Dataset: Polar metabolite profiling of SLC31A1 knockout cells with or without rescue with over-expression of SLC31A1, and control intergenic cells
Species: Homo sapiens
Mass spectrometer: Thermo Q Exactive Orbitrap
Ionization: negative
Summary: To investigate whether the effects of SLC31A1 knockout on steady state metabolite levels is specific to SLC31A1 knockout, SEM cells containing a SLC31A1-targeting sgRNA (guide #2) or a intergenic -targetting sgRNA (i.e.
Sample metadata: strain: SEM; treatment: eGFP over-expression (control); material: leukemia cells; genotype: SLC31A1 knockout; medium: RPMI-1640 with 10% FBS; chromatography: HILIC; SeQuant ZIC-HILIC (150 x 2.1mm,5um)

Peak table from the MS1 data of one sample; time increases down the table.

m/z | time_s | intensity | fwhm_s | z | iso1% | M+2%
194.906 | 134 | 5.8e5 | 26 | - | - | -
153.029 | 134 | 4.2e5 | 11 | - | - | -
207.012 | 135 | 3.7e5 | 18 | - | - | -
147.020 | 137 | 3.3e6 | 13 | - | - | -
153.016 | 137 | 4.9e5 | 11 | - | - | -
154.022 | 137 | 4.7e5 | 14 | - | - | -
398.994 | 137 | 4.6e5 | 9 | 1 | 6 | -
96.960 | 137 | 3.3e5 | 11 | - | - | -
548.996 | 138 | 7.1e5 | 14 | 1 | 30 | 7
377.012 | 139 | 1.7e6 | 11 | - | - | -
178.984 | 139 | 8.7e5 | 14 | - | - | -
156.012 | 139 | 6.7e5 | 24 | - | - | -
148.987 | 139 | 4.6e5 | 8 | - | - | -
128.035 | 139 | 3.5e5 | 19 | - | - | -
396.948 | 139 | 3.2e5 | 13 | 1 | 29 | 6
182.046 | 140 | 1.1e6 | 19 | - | - | -
445.173 | 140 | 5.2e5 | 10 | 1 | 9 | -
457.173 | 140 | 3.4e5 | 9 | 1 | 7 | -
198.016 | 140 | 3.1e5 | 13 | - | - | -
93.035 | 142 | 6.9e5 | 14 | - | - | -
141.983 | 142 | 4.6e5 | 19 | - | - | -
197.012 | 143 | 2.7e6 | 16 | - | - | -
130.059 | 143 | 4.8e5 | 24 | - | - | -
166.015 | 143 | 4.2e5 | 58 | - | - | -
125.988 | 145 | 3.6e6 | 18 | 1 | 7 | 34
162.039 | 145 | 1.4e6 | 18 | - | - | -
527.132 | 145 | 4.1e5 | 24 | - | - | -
105.936 | 145 | 3.7e5 | 30 | - | - | -
150.990 | 147 | 4.1e6 | 18 | - | - | -
115.051 | 147 | 1.5e6 | 16 | - | - | -
178.984 | 147 | 1.3e6 | 16 | - | - | -
148.987 | 147 | 8.6e5 | 10 | - | - | -
148.999 | 147 | 5.4e5 | 18 | - | - | -
155.992 | 147 | 4.3e5 | 6 | - | - | -
118.904 | 148 | 2.7e6 | 6 | - | - | -
213.964 | 148 | 1.8e6 | 13 | - | - | -
515.132 | 148 | 6.0e5 | 26 | - | - | -
180.999 | 148 | 3.3e5 | 8 | - | - | -
423.965 | 148 | 3.2e5 | 14 | - | - | -
148.999 | 150 | 1.1e6 | 35 | - | - | -
199.008 | 150 | 9.1e5 | 22 | - | - | -
193.000 | 150 | 4.1e5 | 8 | - | - | -
303.142 | 150 | 3.7e5 | 11 | - | - | -
172.991 | 151 | 2.6e6 | 11 | - | - | -
123.010 | 151 | 1.2e6 | 19 | - | - | -
151.040 | 151 | 9.1e5 | 11 | - | - | -
148.988 | 151 | 7.7e5 | 11 | - | - | -
164.891 | 151 | 7.7e5 | 13 | - | - | -
443.100 | 151 | 6.1e5 | 22 | 1 | 23 | -
209.990 | 151 | 4.6e5 | 13 | - | - | -
121.004 | 151 | 3.0e5 | 6 | - | - | -
162.894 | 153 | 2.3e6 | 11 | - | - | -
160.897 | 153 | 2.0e6 | 13 | - | - | -
178.984 | 153 | 1.6e6 | 19 | - | - | -
120.901 | 153 | 1.4e6 | 13 | - | - | -
192.998 | 153 | 5.7e5 | 22 | - | - | -
137.024 | 153 | 4.6e5 | 13 | - | - | -
386.883 | 153 | 4.4e5 | 13 | 1 | 7 | 51
384.887 | 153 | 3.9e5 | 12 | 1 | 29 | -
232.924 | 155 | 5.0e5 | 5 | - | - | -
154.947 | 155 | 3.9e5 | 18 | - | - | -
222.967 | 155 | 3.3e5 | 8 | - | - | -
179.055 | 155 | 3.1e5 | 11 | - | - | -
150.998 | 155 | 3.1e5 | 18 | - | - | -
171.012 | 156 | 2.6e6 | 16 | 1 | 9 | -
148.988 | 156 | 8.6e5 | 11 | - | - | -
92.022 | 156 | 4.1e5 | 13 | - | - | -
121.998 | 156 | 3.3e5 | 13 | - | - | -
169.984 | 156 | 3.1e5 | 8 | - | - | -
93.019 | 156 | 3.0e5 | 10 | - | - | -
222.997 | 156 | 3.0e5 | 8 | - | - | -
178.999 | 158 | 1.2e6 | 32 | - | - | -
74.991 | 158 | 4.9e5 | 13 | - | - | -
178.927 | 158 | 3.5e5 | 18 | - | - | -
222.993 | 159 | 7.6e5 | 46 | - | - | -
155.993 | 159 | 5.9e5 | 37 | - | - | -
262.974 | 159 | 4.1e5 | 15 | - | - | -
169.098 | 159 | 3.9e5 | 43 | - | - | -
84.009 | 159 | 3.6e5 | 46 | - | - | -
500.922 | 159 | 3.5e5 | 3 | - | - | -
116.014 | 159 | 3.2e5 | 24 | - | - | -
93.001 | 159 | 3.2e5 | 11 | - | - | -
515.982 | 159 | 3.1e5 | 24 | - | - | -
76.970 | 161 | 2.1e6 | 73 | - | - | -
83.014 | 161 | 6.1e5 | 14 | - | - | -
196.007 | 161 | 5.1e5 | 61 | - | - | -
151.000 | 161 | 3.6e5 | 35 | - | - | -
398.970 | 163 | 7.3e5 | 19 | - | - | -
794.555 | 163 | 4.4e5 | 30 | - | - | -
120.009 | 164 | 1.2e6 | 78 | - | - | -
549.970 | 164 | 6.6e5 | 16 | 1 | 36 | -
98.025 | 164 | 3.8e5 | 74 | - | - | -
136.040 | 164 | 3.4e5 | 29 | - | - | -
178.984 | 166 | 1.7e6 | 13 | - | - | -
96.977 | 166 | 9.4e5 | 21 | - | - | -
149.994 | 166 | 9.0e5 | 35 | - | - | -
549.952 | 166 | 8.6e5 | 23 | - | - | -
148.988 | 166 | 8.3e5 | 21 | - | - | -
121.002 | 166 | 6.1e5 | 5 | - | - | -
222.991 | 166 | 5.6e5 | 16 | - | - | -
